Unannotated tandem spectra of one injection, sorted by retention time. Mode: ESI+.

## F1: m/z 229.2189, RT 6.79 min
89.0663 (10), 97.0716 (12), 103.0826 (15), 116.9512 (9), 118.9488 (11), 131.1078 (7), 145.9566 (10), 147.9499 (11), 160.9596 (9), 168.1507 (9), 186.9395 (5), 186.9886 (10), 204.8818 (9), 210.8750 (3), 229.2174 (100)

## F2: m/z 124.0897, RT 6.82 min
123.1163 (26), 124.0865 (100)

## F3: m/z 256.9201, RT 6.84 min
167.8661 (20), 185.8826 (15), 186.8809 (28), 192.9084 (22), 193.0518 (22), 193.0910 (27), 215.8902 (14), 216.9283 (23), 228.8970 (27), 233.9013 (54), 235.8778 (4), 236.1026 (15), 236.1247 (10), 240.1669 (25), 251.9116 (100), 252.9091 (22), 253.8900 (22), 255.1190 (25)

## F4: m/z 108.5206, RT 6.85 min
77.0164 (5), 97.5182 (23), 98.0195 (17), 98.5127 (21), 99.5144 (92), 100.0152 (7), 100.5109 (25), 108.5197 (100)

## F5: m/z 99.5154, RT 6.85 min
87.0035 (9), 90.5291 (39), 97.0098 (35), 98.0082 (34), 99.5129 (100)

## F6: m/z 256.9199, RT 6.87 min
133.0336 (28), 133.9677 (28), 157.1220 (24), 161.0989 (16), 171.9792 (28), 172.0225 (24), 192.8559 (23), 205.9142 (18), 215.8881 (29), 217.8940 (32), 231.9109 (21), 233.9009 (100), 233.9420 (22), 235.8941 (63), 239.1167 (21), 239.1508 (21), 251.9089 (28), 255.1104 (16)

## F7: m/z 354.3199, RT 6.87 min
92.0791 (16), 133.0630 (19), 133.9722 (22), 184.0739 (53), 194.1125 (17), 202.0429 (14), 264.2613 (33), 265.2664 (22), 269.1608 (16), 279.8011 (16), 291.0010 (18), 308.8566 (17), 315.8227 (16), 331.3071 (92), 331.3489 (18), 332.3087 (28), 349.3115 (14), 354.3165 (100)

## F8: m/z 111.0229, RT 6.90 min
88.0077 (35), 90.0132 (47), 97.0161 (50), 97.9545 (22), 98.0071 (11), 98.9580 (41), 101.0082 (58), 106.0122 (51), 108.8896 (11), 109.0226 (100)

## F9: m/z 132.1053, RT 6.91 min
86.0990 (87), 86.4191 (4), 91.5027 (4), 99.5142 (26), 132.1023 (100)

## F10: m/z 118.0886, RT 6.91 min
101.0613 (13), 118.0878 (100)

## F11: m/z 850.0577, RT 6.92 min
184.0746 (42), 284.1079 (24), 360.9597 (22), 370.9776 (36), 384.1804 (25), 432.7686 (25), 440.1927 (21), 470.7824 (27), 480.2789 (25), 489.1008 (29), 492.3520 (24), 529.1425 (21), 529.8571 (32), 686.0163 (29), 761.9689 (48), 807.9797 (100), 826.3516 (30), 847.3068 (57)

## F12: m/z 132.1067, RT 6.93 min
85.9308 (7), 86.1002 (35), 88.0075 (12), 111.0211 (8), 113.9667 (8), 115.9624 (7), 132.1053 (100)

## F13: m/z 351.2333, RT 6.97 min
123.0844 (68), 152.9944 (45), 181.1213 (28), 184.0727 (97), 199.0208 (35), 236.2303 (45), 242.0024 (44), 264.2654 (100), 309.1271 (39), 309.2644 (47), 330.1220 (46), 331.3069 (61), 349.0595 (52)

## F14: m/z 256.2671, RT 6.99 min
82.8684 (9), 112.0690 (6), 135.1188 (7), 139.9881 (7), 187.9725 (6), 191.9945 (8), 192.0191 (9), 192.8732 (7), 215.8982 (25), 233.9000 (40), 238.2345 (8), 239.1434 (6), 239.2447 (12), 240.2455 (7), 249.9162 (7), 251.9130 (41), 252.9164 (6), 256.2657 (100)

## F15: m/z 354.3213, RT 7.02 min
136.0305 (17), 184.0728 (100), 218.8656 (19), 225.2098 (18), 239.2397 (22), 250.1157 (17), 254.2434 (31), 265.2760 (37), 331.2995 (56), 333.2882 (18), 333.8179 (22), 334.3086 (15), 338.2480 (18), 338.3241 (16), 338.3571 (78), 343.2935 (27), 349.3213 (17), 354.3195 (89)

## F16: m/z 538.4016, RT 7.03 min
104.1081 (49), 117.0719 (24), 153.9929 (18), 157.0664 (15), 183.0017 (21), 184.0765 (100), 226.8771 (17), 296.1513 (24), 313.2160 (31), 314.0334 (26), 362.2634 (26), 364.1564 (15), 371.2814 (15), 399.2397 (17), 475.8359 (12), 476.0888 (14), 490.8984 (15), 536.1165 (28)

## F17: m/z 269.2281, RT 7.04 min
81.0631 (5), 85.0753 (22), 158.1525 (41), 185.9843 (20), 189.1621 (20), 235.0022 (19), 241.9663 (28), 262.9957 (15), 269.2242 (100)

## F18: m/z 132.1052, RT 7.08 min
86.0986 (100), 110.0198 (72), 113.9680 (67)

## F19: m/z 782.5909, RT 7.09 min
124.9968 (11), 146.9849 (6), 184.0758 (100), 185.0838 (12), 236.2205 (5), 268.1097 (9), 357.1452 (5), 383.3319 (8), 433.9326 (5), 456.6857 (5), 486.2419 (5), 577.5133 (6), 600.5124 (5), 601.4857 (6), 658.9155 (5), 683.7766 (5), 697.0063 (6), 780.5644 (12)

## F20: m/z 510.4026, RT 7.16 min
166.0685 (69), 191.0693 (68), 251.0685 (53), 291.9055 (63), 298.9665 (57), 336.2509 (81), 356.3857 (58), 371.1016 (76), 434.3289 (49), 441.9373 (100), 442.8545 (64), 463.2074 (69), 467.7169 (58), 468.2613 (60), 486.8976 (63), 487.3006 (46), 508.3489 (65), 508.3725 (82)

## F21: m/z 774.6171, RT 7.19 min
152.0292 (5), 175.1071 (6), 184.0750 (100), 185.0742 (9), 186.0700 (6), 200.0233 (5), 273.9200 (7), 324.2171 (4), 369.3419 (6), 383.1671 (5), 405.0404 (6), 430.8129 (7), 478.3170 (8), 526.3391 (5), 632.6239 (5), 771.6052 (7), 771.6467 (6), 774.6055 (34)

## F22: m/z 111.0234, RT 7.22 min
109.0141 (100)

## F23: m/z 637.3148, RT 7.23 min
111.0073 (8), 227.0441 (8), 246.2460 (6), 260.9933 (6), 337.0240 (30), 350.7535 (8), 367.2317 (8), 369.6968 (10), 393.0945 (32), 394.0968 (12), 395.0781 (6), 411.0797 (8), 469.1095 (8), 478.8564 (8), 494.4894 (7), 525.1888 (25), 581.2476 (100), 582.2467 (33)

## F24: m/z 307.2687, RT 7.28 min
95.0868 (48), 108.0839 (58), 109.1006 (56), 135.1229 (75), 137.0930 (100), 185.9088 (72), 187.1502 (50), 191.1377 (80), 192.1094 (45), 197.1487 (50), 209.1518 (50), 209.1801 (49), 223.1643 (27), 305.2415 (84)

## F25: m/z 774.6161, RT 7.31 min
184.0741 (100), 185.0817 (6), 186.0780 (4), 220.9834 (3), 274.0041 (3), 293.8312 (3), 362.7519 (5), 385.1802 (5), 459.2174 (3), 551.4969 (3), 664.2133 (3), 688.3230 (3), 693.9778 (3), 733.7498 (3), 748.9998 (3), 771.5891 (3), 772.5757 (3), 772.6406 (5)

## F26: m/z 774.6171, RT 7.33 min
90.9977 (6), 159.1852 (4), 166.0643 (4), 184.0711 (100), 185.0732 (10), 229.0383 (4), 251.8536 (3), 436.6841 (3), 479.1371 (3), 493.9241 (4), 593.1108 (3), 611.8901 (3), 630.6025 (3), 681.2257 (4), 741.4035 (4), 761.5803 (4), 770.6047 (3), 771.6365 (6)

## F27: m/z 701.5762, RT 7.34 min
184.0735 (100), 185.0786 (11), 193.1999 (4)

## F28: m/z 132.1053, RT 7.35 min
86.0965 (54), 86.9397 (11), 87.0976 (2), 91.8631 (3), 91.9136 (3), 99.8787 (5), 109.0185 (13), 110.0183 (15), 111.0221 (13), 112.0179 (15), 121.0271 (11), 132.1045 (100)

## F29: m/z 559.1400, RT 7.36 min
225.0457 (14), 226.0513 (10), 227.0611 (11), 271.9664 (12), 280.8891 (12), 283.0478 (10), 299.7105 (12), 300.0666 (15), 338.0979 (10), 356.0823 (15), 372.1049 (14), 373.0903 (16), 373.1154 (13), 432.0879 (14), 434.2568 (12), 447.4973 (10), 532.6746 (10), 559.1359 (100)

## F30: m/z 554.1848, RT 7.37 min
111.1175 (25), 133.9741 (24), 207.0331 (22), 223.0629 (100), 224.0677 (25), 225.0450 (95), 285.0122 (53), 289.3124 (23), 297.0837 (53), 299.0611 (22), 315.1085 (24), 355.0732 (82), 356.0672 (49), 357.0698 (24), 371.0984 (86), 372.0953 (67), 373.1075 (35), 520.0090 (32)

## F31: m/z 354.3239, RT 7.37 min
95.0213 (57), 99.0678 (59), 107.0478 (58), 128.0518 (50), 131.0888 (43), 147.0856 (53), 153.1187 (59), 154.9152 (59), 172.0761 (63), 182.0945 (78), 184.0720 (100), 220.0394 (49), 233.9022 (45), 264.2633 (55), 265.2657 (62), 313.2859 (45), 331.2878 (95), 352.2145 (52)

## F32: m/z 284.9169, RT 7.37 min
148.9625 (37), 177.1709 (22), 190.8708 (41), 192.8667 (23), 203.8580 (46), 215.8898 (46), 238.8816 (44), 243.8844 (94), 244.8869 (35), 245.8804 (65), 248.9860 (62), 251.9141 (23), 256.8854 (48), 261.9052 (100), 262.9941 (29), 263.8986 (32), 279.9100 (72), 280.9109 (45)

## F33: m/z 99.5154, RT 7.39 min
97.0158 (22), 99.5163 (100)

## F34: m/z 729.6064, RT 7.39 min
146.9839 (10), 177.0780 (8), 184.0742 (100), 186.0803 (7), 272.0314 (7), 272.8969 (7), 303.1192 (8), 323.1796 (13), 377.1763 (11), 469.1086 (7), 504.3174 (4), 605.5356 (6), 612.3799 (5), 649.3489 (6), 681.9598 (5), 727.5416 (8)

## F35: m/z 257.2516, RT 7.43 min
93.0851 (37), 109.1006 (27), 197.1215 (44), 197.9134 (34), 215.0223 (28), 215.8870 (68), 215.9804 (32), 219.7512 (20), 228.8904 (21), 233.9004 (100), 234.0408 (47), 238.9461 (29), 251.9125 (23)

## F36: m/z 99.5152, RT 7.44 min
98.0042 (6), 99.5118 (100)

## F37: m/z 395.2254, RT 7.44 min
99.1209 (29), 116.9812 (22), 184.0744 (100), 187.0167 (24), 188.9984 (40), 194.0127 (18), 195.0630 (40), 200.9953 (28), 264.2609 (39), 329.7054 (18), 333.1679 (18), 333.8235 (19), 343.2931 (20), 349.1955 (36), 372.2466 (26), 374.2231 (33), 392.2026 (20), 393.2350 (20)

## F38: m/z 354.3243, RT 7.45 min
121.0705 (19), 136.0773 (23), 174.0583 (16), 184.0836 (23), 185.0747 (23), 239.2418 (22), 264.2644 (38), 265.2693 (21), 311.1235 (18), 331.3117 (63), 332.2943 (35), 333.3271 (25), 335.1017 (17), 336.8905 (20), 337.7851 (23), 349.3049 (26), 351.8351 (29), 354.3221 (100)

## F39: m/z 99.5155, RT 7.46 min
88.0055 (15), 88.5071 (14), 90.5108 (13), 91.5041 (22), 97.0111 (42), 99.5133 (100)

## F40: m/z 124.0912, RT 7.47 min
123.9620 (30), 124.0373 (19), 124.0889 (100), 124.5687 (4)

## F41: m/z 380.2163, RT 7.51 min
170.9979 (28), 184.0788 (13), 187.0002 (18), 189.0041 (28), 199.0309 (26), 203.0239 (20), 217.0385 (14), 225.0988 (13), 241.0727 (15), 335.1483 (14), 337.1668 (21), 339.1782 (39), 340.1820 (13), 341.1747 (12), 357.1947 (100), 358.1952 (23), 359.1917 (75), 371.2429 (15)

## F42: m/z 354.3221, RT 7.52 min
77.0057 (19), 79.0220 (14), 83.0887 (19), 147.0856 (20), 160.0348 (16), 165.0866 (15), 178.0926 (18), 184.0696 (16), 186.9875 (16), 223.0907 (17), 233.0446 (15), 264.2685 (44), 277.2098 (20), 310.1266 (18), 313.2996 (16), 331.3035 (100), 337.2730 (14), 349.3127 (37)

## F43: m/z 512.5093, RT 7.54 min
104.1066 (19), 135.0845 (19), 165.1265 (22), 184.0803 (18), 206.9941 (22), 228.2284 (16), 256.2686 (39), 258.1053 (17), 283.2647 (67), 311.3142 (21), 333.2389 (18), 404.7828 (23), 408.9897 (16), 435.2994 (19), 495.4412 (19), 504.5880 (19), 506.3472 (17), 512.5077 (100)

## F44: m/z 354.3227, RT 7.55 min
87.0349 (17), 99.1170 (19), 111.1219 (21), 137.1292 (17), 147.0807 (6), 161.0949 (13), 177.1324 (13), 184.0720 (13), 200.1251 (14), 263.1652 (11), 264.2641 (34), 274.7733 (17), 309.1093 (20), 313.2786 (11), 326.1846 (13), 331.2981 (100), 332.3045 (11), 354.3218 (72)

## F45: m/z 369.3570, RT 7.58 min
121.0995 (100), 135.0852 (85), 139.0388 (86), 147.1233 (88), 147.1517 (63), 162.1382 (89), 175.0757 (74), 175.1507 (49), 184.0679 (69), 193.1913 (78), 201.1670 (74), 216.1940 (50), 218.2067 (75), 245.0139 (86), 260.2390 (55), 265.0652 (68), 328.9605 (68), 346.9291 (54)

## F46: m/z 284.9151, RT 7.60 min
79.0546 (47), 98.9623 (45), 140.9622 (48), 192.8757 (35), 210.8843 (59), 233.8932 (55), 242.1095 (72), 243.9073 (58), 261.9022 (86), 271.2183 (49), 279.9015 (100), 283.1208 (11)

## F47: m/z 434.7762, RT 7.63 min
151.9876 (62), 174.9872 (100), 184.0752 (53), 197.0119 (45), 203.0046 (58), 211.0327 (54), 223.0226 (50), 227.0612 (72), 238.1225 (50), 256.0311 (52), 263.0666 (59), 293.9041 (45), 364.1830 (47), 365.1738 (58), 373.1273 (57), 395.1863 (76), 432.7401 (57), 433.2516 (62)

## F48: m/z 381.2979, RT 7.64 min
184.0723 (100), 195.0690 (18), 204.1827 (24), 264.2841 (27), 359.8100 (16), 365.3257 (23)

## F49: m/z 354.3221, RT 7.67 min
77.0058 (29), 184.0772 (52), 230.2357 (6), 241.1633 (18), 244.8833 (24), 264.2677 (16), 277.1335 (14), 313.3089 (39), 314.0945 (19), 315.0035 (8), 324.7873 (9), 331.1633 (22), 331.3073 (87), 332.3058 (49), 333.1078 (5), 349.3284 (20), 350.1987 (8), 354.3237 (100)

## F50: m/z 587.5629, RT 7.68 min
185.0703 (64), 197.0629 (42), 209.9823 (29), 299.1464 (62), 308.9300 (67), 312.3067 (100), 315.0254 (45), 339.1844 (72), 345.1322 (44), 478.3269 (95), 500.3136 (54), 504.3473 (42), 510.1253 (73), 526.9910 (42), 549.5355 (51), 553.4299 (63), 562.7668 (62), 564.5705 (62)

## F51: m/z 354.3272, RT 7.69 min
81.0000 (10), 91.0611 (10), 95.0184 (9), 129.0783 (13), 135.0856 (9), 145.1112 (11), 177.1281 (11), 184.0722 (26), 185.0748 (10), 201.0121 (9), 264.2743 (11), 309.1217 (10), 311.1283 (9), 330.3036 (9), 331.3038 (100), 332.3061 (20), 333.8770 (10), 349.3114 (13)

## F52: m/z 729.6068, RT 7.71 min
122.0301 (5), 125.0000 (6), 139.0768 (6), 161.1268 (5), 184.0721 (100), 185.0690 (6), 295.2232 (5), 308.2883 (5), 369.1754 (5), 370.1306 (5), 506.3413 (4), 636.6222 (5), 644.0162 (4), 649.3009 (5), 700.2877 (5), 702.9952 (7), 709.4914 (4), 729.6016 (28)

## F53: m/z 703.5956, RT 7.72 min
124.9925 (4), 184.0746 (100), 186.0807 (3), 209.0465 (3), 235.1268 (3), 353.7005 (3), 452.9694 (4), 701.5679 (15), 701.6355 (3)

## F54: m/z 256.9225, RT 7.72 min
115.9669 (36), 143.0852 (17), 171.9800 (64), 175.9673 (23), 181.0545 (20), 205.0128 (34), 208.8865 (21), 212.9922 (21), 221.2323 (27), 228.8947 (46), 229.0324 (33), 233.8914 (100), 233.9441 (25), 234.0383 (20), 235.8860 (21), 253.9151 (38)

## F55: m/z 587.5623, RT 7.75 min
161.1392 (44), 163.0155 (100), 169.0533 (91), 185.0561 (57), 264.0927 (55), 294.9747 (56), 362.8060 (94), 362.9600 (54), 423.3093 (55), 504.3493 (35), 506.3447 (57), 524.6755 (67), 539.2766 (38), 545.6421 (40), 548.4932 (66), 551.3124 (88), 577.5096 (59), 584.3156 (42)

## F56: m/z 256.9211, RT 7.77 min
118.9718 (49), 125.0325 (39), 215.8932 (34), 233.8988 (100), 235.9066 (28), 250.1389 (8), 251.9017 (27), 255.1392 (20)

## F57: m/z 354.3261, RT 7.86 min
155.9997 (17), 177.1320 (18), 184.0736 (39), 213.0337 (17), 223.0928 (14), 258.8617 (13), 264.2707 (15), 283.2427 (6), 311.0328 (12), 313.3001 (16), 329.9743 (25), 331.3066 (100), 332.2917 (14), 332.3186 (13), 333.3063 (16), 349.3268 (15), 352.2121 (24), 354.3212 (64)

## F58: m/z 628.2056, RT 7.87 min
223.0664 (24), 225.0492 (15), 266.9963 (20), 281.0470 (17), 286.0052 (14), 297.0930 (12), 299.0665 (25), 355.0731 (64), 356.0708 (32), 357.0726 (11), 358.0733 (12), 359.0350 (24), 371.1050 (100), 372.1046 (45), 373.0990 (26), 429.0940 (23), 445.1313 (29), 446.1341 (19)

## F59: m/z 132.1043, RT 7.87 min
86.0954 (43), 132.1004 (100)

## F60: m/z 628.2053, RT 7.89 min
183.0972 (32), 208.0264 (25), 209.0303 (32), 223.0642 (49), 227.0485 (47), 281.0544 (38), 284.8345 (33), 285.0025 (53), 299.0616 (59), 355.0697 (100), 357.0864 (28), 371.0999 (94), 372.0918 (35), 445.1081 (30), 446.1063 (38), 465.2689 (28), 576.6938 (26), 593.1542 (28)

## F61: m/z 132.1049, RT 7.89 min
86.0967 (19), 99.5118 (26), 108.5207 (100), 109.5160 (18), 110.2360 (13), 117.9578 (16)

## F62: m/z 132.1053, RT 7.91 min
86.0345 (9), 86.0899 (12), 86.0985 (12), 115.9626 (12), 132.1022 (100)

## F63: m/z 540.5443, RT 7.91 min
83.0867 (18), 195.1179 (15), 231.0698 (20), 256.2690 (50), 283.2550 (33), 284.2907 (26), 303.3167 (13), 311.2919 (100), 312.2835 (16), 354.1923 (16), 397.1754 (16), 419.2462 (19), 488.4391 (15), 502.1695 (17), 507.3760 (14), 536.9745 (14), 537.3076 (25), 538.3093 (47)

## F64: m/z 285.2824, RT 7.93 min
86.9399 (7), 109.1042 (12), 113.1353 (14), 116.9673 (7), 121.0970 (11), 126.0659 (4), 163.1115 (9), 163.1500 (14), 187.1690 (9), 220.8665 (5), 222.8654 (7), 233.8968 (12), 234.8925 (5), 238.8690 (8), 243.8858 (7), 257.2538 (8), 261.9070 (22), 285.2791 (100)

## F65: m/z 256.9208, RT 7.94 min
139.9834 (21), 191.1869 (32), 215.2412 (32), 215.8791 (32), 233.9018 (100), 239.0771 (29), 252.9102 (20)

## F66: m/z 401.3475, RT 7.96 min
107.0880 (87), 155.0139 (48), 184.0755 (100), 199.0757 (52), 253.1974 (43), 283.0321 (56), 283.2581 (52), 285.9483 (40), 291.9704 (47), 294.1504 (43), 355.9559 (42), 365.3032 (52), 378.0061 (43), 395.2533 (56), 397.2296 (54), 399.1977 (48), 399.2266 (39), 399.2789 (40)

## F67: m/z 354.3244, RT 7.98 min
95.0180 (20), 117.0704 (18), 168.0421 (24), 179.1771 (26), 184.0749 (96), 264.2641 (45), 275.2680 (19), 295.2671 (26), 309.1313 (18), 313.2837 (24), 331.3003 (100), 331.3402 (32), 332.2966 (35), 337.2094 (18), 338.3456 (31), 349.3245 (31), 350.3401 (27), 354.3215 (88)

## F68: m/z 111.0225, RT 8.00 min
88.9989 (100), 91.0094 (81), 99.8580 (32), 99.9849 (14), 101.9499 (79), 106.0107 (67)

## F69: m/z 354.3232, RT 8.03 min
75.0268 (11), 95.0853 (10), 117.0750 (9), 133.9791 (16), 184.0713 (42), 192.0773 (9), 205.0953 (12), 210.9841 (12), 250.1149 (9), 264.2700 (13), 265.2648 (25), 296.2885 (8), 313.2940 (42), 314.2985 (8), 331.3034 (100), 332.3081 (12), 349.3045 (17), 354.3192 (53)

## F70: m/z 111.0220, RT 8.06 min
97.0075 (61), 100.0108 (51), 100.9429 (24), 106.0125 (8), 109.0190 (100)

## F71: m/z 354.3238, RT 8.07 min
81.0141 (7), 109.0507 (8), 131.0846 (10), 147.0830 (9), 149.1010 (8), 184.0726 (24), 185.0705 (11), 295.2813 (13), 309.1198 (12), 311.2691 (7), 313.2954 (26), 314.2840 (7), 316.7652 (7), 331.3009 (100), 332.1648 (7), 332.3049 (31), 335.8987 (7), 349.3044 (8)

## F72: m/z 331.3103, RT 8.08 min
75.0274 (77), 131.0861 (22), 136.0741 (93), 153.0969 (100), 191.9681 (83), 228.1137 (45), 263.9991 (59), 265.2519 (32), 292.2526 (63), 313.2938 (60), 314.2895 (45)

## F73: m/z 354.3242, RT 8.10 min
131.0866 (20), 160.0465 (22), 181.1593 (4), 184.0770 (50), 187.1572 (33), 264.2715 (44), 265.1047 (9), 265.2757 (21), 312.1331 (17), 331.3058 (100), 336.1212 (22)

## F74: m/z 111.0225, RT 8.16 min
86.9998 (38), 89.0069 (100), 97.0097 (59), 97.9604 (93), 101.0019 (27), 102.0060 (23), 109.0254 (75), 111.0197 (98)

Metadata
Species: Homo sapiens
MS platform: maXis
Study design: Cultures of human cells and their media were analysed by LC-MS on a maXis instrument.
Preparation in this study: Extraction followed a lab SOP for saliva extraction; LC-MS/MS on a maXis instrument.
This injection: method: maXis; material: cell culture
Dataset: Human cell cultures
Keywords: cell cultures, media
MassIVE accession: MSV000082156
